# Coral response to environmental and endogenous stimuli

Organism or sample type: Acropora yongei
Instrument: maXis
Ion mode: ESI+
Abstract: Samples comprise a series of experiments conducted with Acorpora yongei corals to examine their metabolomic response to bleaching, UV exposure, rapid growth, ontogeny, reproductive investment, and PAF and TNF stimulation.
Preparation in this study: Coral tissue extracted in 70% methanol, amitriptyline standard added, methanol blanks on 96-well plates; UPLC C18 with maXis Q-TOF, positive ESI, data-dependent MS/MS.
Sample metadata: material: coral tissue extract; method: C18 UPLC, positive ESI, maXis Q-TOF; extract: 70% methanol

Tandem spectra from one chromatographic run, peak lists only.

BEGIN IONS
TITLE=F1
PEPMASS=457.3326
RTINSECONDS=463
113.0265 96
185.1136 84
189.0524 91
200.9595 95
214.9265 81
231.0565 63
269.1396 90
271.0956 88
278.8972 82
294.9315 82
306.1474 72
337.1296 67
340.2905 74
347.8024 98
352.4124 100
393.3084 77
397.2374 58
398.2773 79
403.2174 39
420.3315 74
439.3182 54
447.9236 90
455.1848 81
END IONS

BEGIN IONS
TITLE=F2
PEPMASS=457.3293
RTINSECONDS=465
119.0867 72
184.0773 100
207.1163 79
236.9191 93
245.0627 72
261.1319 72
296.2037 61
302.1381 72
309.2117 69
313.2000 60
331.2135 55
343.6941 89
383.2881 81
387.2725 70
401.2648 58
408.1430 58
410.9784 37
412.3149 58
412.8525 81
438.8544 57
439.3215 70
454.2715 60
455.2094 54
END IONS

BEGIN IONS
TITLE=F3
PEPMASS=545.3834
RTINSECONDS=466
184.0637 91
208.9443 67
262.1453 50
263.1613 36
266.1886 54
291.0231 33
291.1997 33
292.8957 67
294.9303 76
304.2547 70
310.3109 73
327.9178 24
344.9711 64
366.1259 27
369.6913 100
384.8785 33
392.8727 76
417.3279 56
431.3439 31
438.2158 41
499.7932 34
524.3307 83
END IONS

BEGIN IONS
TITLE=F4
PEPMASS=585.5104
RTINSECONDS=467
226.9496 15
243.9231 7
262.9352 15
267.1439 6
300.9139 8
301.1360 16
303.3111 7
304.1366 11
304.2590 100
305.2654 38
306.2644 16
307.2264 12
341.1044 12
367.0251 14
401.2568 7
451.8557 8
459.3404 12
483.2873 9
499.1792 12
515.1656 9
517.3452 7
520.8275 10
527.3151 11
582.3078 14
582.3873 9
582.4999 11
582.8795 16
583.3552 9
END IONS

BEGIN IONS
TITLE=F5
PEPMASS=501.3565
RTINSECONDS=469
158.9631 68
181.1591 83
184.0690 63
218.1658 87
223.0905 100
277.1106 51
291.1689 46
300.2928 86
304.9075 65
313.2026 62
326.1433 70
331.2596 67
365.1135 65
366.0001 92
367.1851 95
433.3630 60
434.8475 59
443.0824 78
448.2290 56
490.2818 43
END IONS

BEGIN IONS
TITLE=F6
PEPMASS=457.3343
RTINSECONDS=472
177.0473 85
184.0774 61
194.9391 90
210.9256 68
222.0874 80
226.0644 95
252.8972 59
260.9259 53
297.0569 100
310.2763 54
313.2103 80
322.2061 51
331.9416 54
399.2777 59
401.2286 56
401.2924 90
415.1320 58
415.8946 47
441.2880 39
455.1920 97
455.2557 63
END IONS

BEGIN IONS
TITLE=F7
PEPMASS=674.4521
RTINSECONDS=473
126.0883 15
184.0728 100
185.0738 16
200.9474 11
226.9511 15
264.9271 17
280.2671 14
297.1253 14
298.1415 12
307.1639 15
332.9138 11
344.2250 20
352.9082 12
356.9086 11
358.0487 11
404.9281 12
407.2558 11
407.2893 17
443.3050 12
501.3564 16
507.3095 11
576.4068 17
583.8413 12
595.9882 13
622.8356 14
651.1121 15
656.4807 13
657.3886 13
END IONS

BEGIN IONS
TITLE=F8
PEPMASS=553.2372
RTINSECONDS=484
128.9493 74
129.9865 57
166.0874 72
185.0752 88
194.9364 63
202.1231 24
234.9444 44
262.9326 68
266.9072 81
267.1673 60
279.9078 87
282.9091 84
342.3082 100
379.2466 53
419.1837 60
435.3260 91
445.2604 53
465.2466 47
483.3935 54
485.3206 65
507.1579 72
509.2755 28
547.9702 31
550.3300 68
551.3652 65
551.6380 53
END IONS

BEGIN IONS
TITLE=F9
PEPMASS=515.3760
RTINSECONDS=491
174.9427 31
197.1009 13
226.9542 100
240.9514 11
295.9392 17
348.0457 30
358.1123 32
375.1061 49
378.8620 21
399.0582 15
399.2133 27
400.2756 34
420.8437 21
453.2951 23
455.3270 17
477.2946 33
497.2246 26
511.7788 38
513.2296 18
513.3062 28
END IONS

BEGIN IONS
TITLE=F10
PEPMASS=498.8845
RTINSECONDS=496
127.0333 12
158.9613 26
200.9449 11
226.2830 8
226.9513 100
227.0800 5
227.1070 4
227.9566 9
228.1940 7
293.1732 11
302.2037 5
324.1847 13
339.2258 11
348.2508 8
365.0231 9
397.2562 9
431.1839 13
432.1014 16
437.1923 7
442.2000 12
479.2891 10
484.2251 8
496.2722 12
496.5737 14
497.2834 12
497.3678 6
END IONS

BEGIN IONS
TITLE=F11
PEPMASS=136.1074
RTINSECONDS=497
95.0752 14
95.0888 12
103.0542 13
105.0619 13
106.0657 28
118.0671 15
119.0671 14
120.0801 75
121.0884 100
121.8651 5
122.9418 5
134.0963 34
136.1104 47
END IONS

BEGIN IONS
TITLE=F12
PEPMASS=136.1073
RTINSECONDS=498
92.0553 11
94.0632 13
106.0640 24
107.0677 14
118.0705 13
120.0802 71
120.1076 14
121.0013 11
121.0868 100
122.0897 10
122.8560 6
133.0862 14
134.0953 14
END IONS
